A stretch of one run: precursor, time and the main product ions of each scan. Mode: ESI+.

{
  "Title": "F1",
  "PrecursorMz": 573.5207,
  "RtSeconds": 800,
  "m_z": [573.5183, 571.5066, 108.0904, 99.0413, 529.4907, 539.2401, 392.3461, 164.9220, 253.1961, 282.0529, 558.5018, 109.0971, 372.3203, 530.5050, 247.8428, 265.1378, 456.3191, 473.3309, 261.2107, 433.3830, 571.3694, 570.4937],
  "intensity": [100, 45, 4, 4, 4, 4, 3, 3, 3, 3, 3, 3, 3, 3, 2, 2, 2, 2, 2, 2, 2, 2]
}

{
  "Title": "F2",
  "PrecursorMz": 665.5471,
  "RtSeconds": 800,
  "m_z": [665.5488, 663.5204, 662.5172, 662.4390, 275.1606, 345.2531, 137.1327, 287.1977, 362.2391, 330.2567, 453.3162, 523.4908, 536.3815, 570.4450, 663.4252, 604.4017, 333.2752, 223.1347, 301.2195, 438.2656, 89.0525, 647.5133],
  "intensity": [100, 37, 21, 19, 15, 15, 13, 13, 12, 11, 10, 10, 10, 10, 10, 9, 9, 8, 8, 8, 8, 8]
}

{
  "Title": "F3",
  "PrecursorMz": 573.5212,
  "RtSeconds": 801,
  "m_z": [573.5245, 571.5103, 571.4363, 263.2377, 297.2531, 559.6959, 570.4546, 570.5632, 201.1594, 235.1312, 265.2625, 101.0680, 378.2171, 536.4333, 302.3003, 419.3497, 529.3641, 97.1017, 225.0510, 159.1169, 489.4478, 566.6348],
  "intensity": [100, 53, 14, 5, 4, 4, 4, 4, 4, 3, 3, 3, 3, 3, 3, 3, 3, 2, 2, 2, 2, 2]
}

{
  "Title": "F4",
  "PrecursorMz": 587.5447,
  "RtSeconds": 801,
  "m_z": [587.5507, 585.5092, 331.2606, 310.3097, 584.4528, 298.2714, 220.1097, 585.3961, 371.3033, 247.1681, 79.0527, 109.1021, 345.2749, 365.3338, 189.0962, 175.1346, 250.1618, 261.1855, 271.2135, 525.0323, 585.3004, 525.4779],
  "intensity": [100, 11, 5, 5, 4, 4, 3, 3, 3, 3, 3, 3, 3, 3, 3, 2, 2, 2, 2, 2, 2, 2]
}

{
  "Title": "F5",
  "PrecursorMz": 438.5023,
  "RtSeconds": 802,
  "m_z": [438.5015, 187.2309, 230.9404, 294.1839, 178.0068, 252.1033, 396.9686, 187.0269, 392.1311, 394.4431, 173.0954],
  "intensity": [100, 6, 6, 6, 5, 5, 5, 5, 5, 5, 4]
}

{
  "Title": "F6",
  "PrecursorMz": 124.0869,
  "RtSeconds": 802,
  "m_z": [124.0867, 83.0619],
  "intensity": [100, 5]
}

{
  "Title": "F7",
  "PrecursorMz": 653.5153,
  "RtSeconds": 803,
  "m_z": [653.5134, 651.4935, 346.2436, 650.6471, 347.2504, 330.2660, 650.4791, 348.2647, 635.4913, 632.6387, 651.6486, 651.4172, 189.1431, 318.8952, 364.8278, 589.5180, 249.1581, 345.2392, 367.3926, 275.1612, 179.1423, 614.7308],
  "intensity": [100, 27, 7, 4, 3, 3, 3, 2, 2, 2, 2, 2, 2, 2, 2, 2, 2, 2, 2, 2, 2, 2]
}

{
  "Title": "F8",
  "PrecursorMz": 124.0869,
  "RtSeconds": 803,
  "m_z": [124.0877, 123.0907, 124.0404, 123.0578],
  "intensity": [100, 13, 7, 3]
}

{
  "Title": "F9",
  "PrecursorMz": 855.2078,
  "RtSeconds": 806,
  "m_z": [855.2047, 851.6707, 266.9946, 371.1009, 372.1011, 821.9410, 265.0490, 373.0817, 852.5695, 283.0206, 299.0587, 560.7028, 853.6818, 429.4533, 852.6355, 287.0137, 449.1270, 347.1701, 484.3616, 661.2591, 559.4843, 417.0376],
  "intensity": [100, 11, 7, 6, 6, 6, 5, 5, 5, 4, 4, 4, 4, 4, 4, 4, 4, 4, 3, 3, 3, 3]
}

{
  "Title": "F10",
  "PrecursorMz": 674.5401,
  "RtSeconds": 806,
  "m_z": [671.5220, 674.5374, 672.5236, 670.5079, 239.1357, 101.0719, 672.4706, 348.2575, 671.4523, 137.0615, 391.2909, 306.2533, 189.1282, 234.1917, 277.2495, 671.3750, 268.0574, 329.2434, 339.3026, 111.1197, 305.2379, 652.6366],
  "intensity": [100, 68, 46, 10, 8, 8, 8, 7, 7, 6, 6, 6, 5, 5, 5, 5, 5, 5, 5, 5, 5, 5]
}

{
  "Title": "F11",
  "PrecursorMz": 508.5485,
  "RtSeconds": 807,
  "m_z": [508.5425, 142.9394, 381.2061, 377.3779, 123.0542, 147.1182, 506.3412, 257.2618, 282.3012, 361.3417, 256.2611, 394.4825, 254.2536, 282.2855, 285.2966, 284.2986, 506.4056, 235.1278],
  "intensity": [100, 6, 4, 4, 3, 3, 3, 3, 3, 3, 2, 2, 2, 2, 2, 2, 2, 1]
}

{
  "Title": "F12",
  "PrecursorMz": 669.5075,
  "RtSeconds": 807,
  "m_z": [669.5073, 666.5513, 667.5565, 667.4877, 667.5084, 665.5474, 101.0737, 665.4391, 319.6982, 650.6309, 666.4863, 90.0520, 175.1112, 657.1087, 667.7670, 118.0917, 221.1490, 346.2558, 666.1873, 264.2703, 264.0658, 278.2127],
  "intensity": [100, 17, 6, 5, 5, 3, 2, 2, 2, 2, 2, 2, 2, 2, 2, 2, 2, 2, 1, 1, 1, 1]
}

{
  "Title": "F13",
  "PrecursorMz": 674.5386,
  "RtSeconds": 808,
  "m_z": [674.5396, 671.5198, 672.5277, 670.4979, 672.6267, 603.5580, 653.5325, 570.5101, 155.1105, 671.4188, 344.9982, 173.0960, 583.4954, 127.1142, 147.1130, 549.4778, 163.1458, 268.2626, 326.1754, 346.2401, 407.2774, 287.1605],
  "intensity": [100, 84, 45, 9, 6, 5, 5, 5, 4, 4, 4, 4, 4, 4, 3, 3, 3, 3, 3, 3, 3, 3]
}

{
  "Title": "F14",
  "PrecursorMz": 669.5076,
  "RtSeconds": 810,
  "m_z": [669.5054, 666.5507, 667.5482, 667.5029, 667.4845, 223.1349, 603.5295, 637.7083, 667.3272, 137.1060, 187.0919, 666.4980, 363.9101, 665.5313, 545.4359, 102.0755, 135.1175, 443.3155, 666.8654, 667.6028, 109.1005, 118.0884],
  "intensity": [100, 25, 11, 9, 7, 6, 6, 6, 6, 4, 4, 4, 3, 3, 3, 3, 3, 3, 3, 3, 3, 3]
}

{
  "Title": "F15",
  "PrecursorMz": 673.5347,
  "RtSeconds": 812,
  "m_z": [673.5360, 671.5203, 670.5065, 670.5998, 671.4393, 245.2948, 263.1639, 670.3909, 251.1033, 566.2316, 347.2536, 371.2446, 354.2545, 549.4869, 603.5237, 83.0864, 90.9754, 108.0883, 283.2518, 604.5312, 654.5311, 173.0997],
  "intensity": [100, 39, 33, 5, 4, 3, 3, 3, 3, 3, 3, 3, 2, 2, 2, 2, 2, 2, 2, 2, 2, 2]
}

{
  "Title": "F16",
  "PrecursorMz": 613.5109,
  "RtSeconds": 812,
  "m_z": [613.5151, 610.4854, 611.4933, 525.4705, 366.7910, 505.3286, 173.1347, 329.2482, 115.0787, 569.5167, 263.2771, 611.4183, 339.2102, 563.3663, 223.1722, 331.2608, 195.8028, 215.1402, 299.7868, 571.3847, 610.0797, 323.2299],
  "intensity": [100, 20, 18, 11, 9, 9, 8, 8, 8, 7, 7, 7, 6, 6, 6, 6, 6, 6, 6, 6, 6, 6]
}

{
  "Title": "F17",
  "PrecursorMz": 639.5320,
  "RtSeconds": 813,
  "m_z": [639.5321, 637.5162, 330.2529, 331.2549, 636.4987],
  "intensity": [100, 72, 18, 5, 2]
}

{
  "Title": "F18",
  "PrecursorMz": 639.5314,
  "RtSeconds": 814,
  "m_z": [639.5303, 637.5151, 330.2552, 331.2533],
  "intensity": [100, 86, 17, 5]
}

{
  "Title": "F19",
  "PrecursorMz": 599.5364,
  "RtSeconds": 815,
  "m_z": [599.5383, 597.5233, 597.4569, 596.5156, 595.2104, 597.4100, 549.9246, 596.6192, 596.5820, 282.3480, 89.0344, 596.8223, 467.2978, 576.4529, 288.2091, 405.3819, 415.2949, 477.3527, 565.5005, 595.6385, 133.0980, 345.2404],
  "intensity": [100, 37, 5, 3, 3, 3, 3, 3, 2, 2, 2, 2, 2, 2, 2, 2, 2, 2, 2, 1, 1, 1]
}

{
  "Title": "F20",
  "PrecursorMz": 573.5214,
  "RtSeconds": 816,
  "m_z": [573.5225, 571.4979, 571.4507, 570.4774, 261.2011, 571.4214, 475.9158, 570.5563, 308.1673, 379.8810, 484.4893, 570.2693, 249.1405, 343.1173, 179.1785, 513.4812, 529.3852, 92.1257, 558.5721, 477.2081],
  "intensity": [100, 12, 5, 5, 3, 2, 2, 2, 2, 2, 2, 2, 2, 2, 2, 1, 1, 1, 1, 1]
}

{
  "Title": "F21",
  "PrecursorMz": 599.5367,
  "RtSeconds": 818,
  "m_z": [599.5380, 597.5221, 597.4611, 596.5007, 409.4246, 189.1538, 329.3229, 597.3225, 81.0696, 441.3917, 505.1252, 310.3178, 539.4554, 331.2700, 392.2440, 557.4612, 577.0698, 296.2233, 265.1483, 486.3236, 597.0983, 505.3336],
  "intensity": [100, 31, 3, 3, 3, 2, 2, 2, 2, 2, 2, 1, 1, 1, 1, 1, 1, 1, 1, 1, 1, 1]
}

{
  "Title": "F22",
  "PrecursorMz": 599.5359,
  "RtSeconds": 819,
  "m_z": [599.5370, 597.5220, 596.5001, 319.2241, 427.7608, 478.1609, 527.8100, 550.5681, 331.2567, 185.1303, 248.1675, 325.2165, 134.0919],
  "intensity": [100, 42, 3, 2, 2, 2, 2, 2, 2, 2, 1, 1, 1]
}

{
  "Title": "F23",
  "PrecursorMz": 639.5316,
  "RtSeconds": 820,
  "m_z": [639.5287, 637.5162, 330.2519, 331.2555],
  "intensity": [100, 92, 22, 6]
}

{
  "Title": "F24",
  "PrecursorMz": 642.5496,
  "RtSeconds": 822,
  "m_z": [639.5289, 640.5339, 642.5499],
  "intensity": [100, 48, 27]
}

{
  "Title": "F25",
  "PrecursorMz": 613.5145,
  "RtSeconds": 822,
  "m_z": [613.5174, 611.5006, 329.2424, 331.2619, 283.2411, 279.2480, 268.9359, 415.9361, 186.1061, 344.8914, 583.3801, 166.1249, 263.1555, 357.2760, 485.3313, 303.2735, 610.4795, 545.3778, 610.5405, 203.1783, 255.1492, 291.2374],
  "intensity": [100, 90, 16, 15, 12, 11, 9, 9, 9, 9, 9, 8, 8, 8, 8, 8, 8, 8, 8, 7, 7, 7]
}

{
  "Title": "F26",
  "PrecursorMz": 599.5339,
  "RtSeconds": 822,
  "m_z": [599.5351, 597.5169, 596.5031, 597.6185, 597.4497, 597.2791, 540.7073, 160.1091, 213.0035, 502.3929, 595.8828, 521.3859, 597.6600, 138.0546, 377.3878, 293.1251, 590.6110, 589.3312, 231.1503, 234.2560, 235.8410, 595.1244],
  "intensity": [100, 25, 5, 3, 2, 2, 2, 2, 2, 2, 2, 1, 1, 1, 1, 1, 1, 1, 1, 1, 1, 1]
}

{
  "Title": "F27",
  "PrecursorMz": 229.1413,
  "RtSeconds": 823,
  "m_z": [229.1397, 181.9720, 189.1033, 198.0790, 162.9981, 165.9695, 119.9769],
  "intensity": [100, 14, 9, 7, 7, 7, 5]
}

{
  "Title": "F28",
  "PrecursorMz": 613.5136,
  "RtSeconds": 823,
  "m_z": [613.5117, 611.5009, 157.1031, 100.0882, 121.1011, 331.2604, 468.3322, 610.4955, 414.2156, 244.2156, 279.1926, 525.3721, 358.2828, 569.4843, 505.4393, 597.5360, 611.8901, 185.1300, 179.1368, 394.7271, 204.1835, 593.4941],
  "intensity": [100, 77, 17, 14, 14, 14, 12, 11, 10, 9, 9, 9, 9, 9, 9, 9, 9, 9, 8, 8, 8, 8]
}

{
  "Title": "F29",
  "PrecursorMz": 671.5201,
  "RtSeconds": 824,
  "m_z": [671.5203, 669.5110, 648.4340, 668.5701, 603.5414, 506.5655, 652.3453, 101.0689, 648.0979, 276.1650, 668.3255, 263.1574, 653.4384, 167.0095, 360.2297, 667.9686, 669.4149, 345.2292, 387.2575, 669.8461, 633.5278, 239.1282],
  "intensity": [100, 30, 9, 6, 6, 4, 4, 4, 4, 3, 3, 3, 3, 3, 3, 3, 3, 3, 3, 3, 3, 3]
}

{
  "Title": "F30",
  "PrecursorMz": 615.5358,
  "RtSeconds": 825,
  "m_z": [613.5099, 612.5023, 329.2480, 331.2611, 351.2435, 613.8401, 206.1360, 187.1324, 305.2404, 613.5786, 569.4961, 545.3779, 160.1221, 215.1553, 403.3625, 293.7022, 435.2682, 229.1956, 330.2522, 335.2359, 496.8398, 603.4055],
  "intensity": [100, 28, 18, 16, 12, 12, 11, 10, 10, 10, 10, 9, 9, 9, 9, 8, 8, 8, 8, 8, 8, 8]
}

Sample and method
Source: Mus musculus
Instrument: maXis
Study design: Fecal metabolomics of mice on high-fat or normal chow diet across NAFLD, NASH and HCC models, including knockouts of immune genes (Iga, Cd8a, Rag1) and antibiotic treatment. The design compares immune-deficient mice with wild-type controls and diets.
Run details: strain: C57Bl/6; extract: ethanol-water (9:1); method: reverse phase C18, ESI positive, maXis Impact HD; time: 11 months; health: HCC; antibiotics: none; treatment: high-fat diet; material: feces
Project: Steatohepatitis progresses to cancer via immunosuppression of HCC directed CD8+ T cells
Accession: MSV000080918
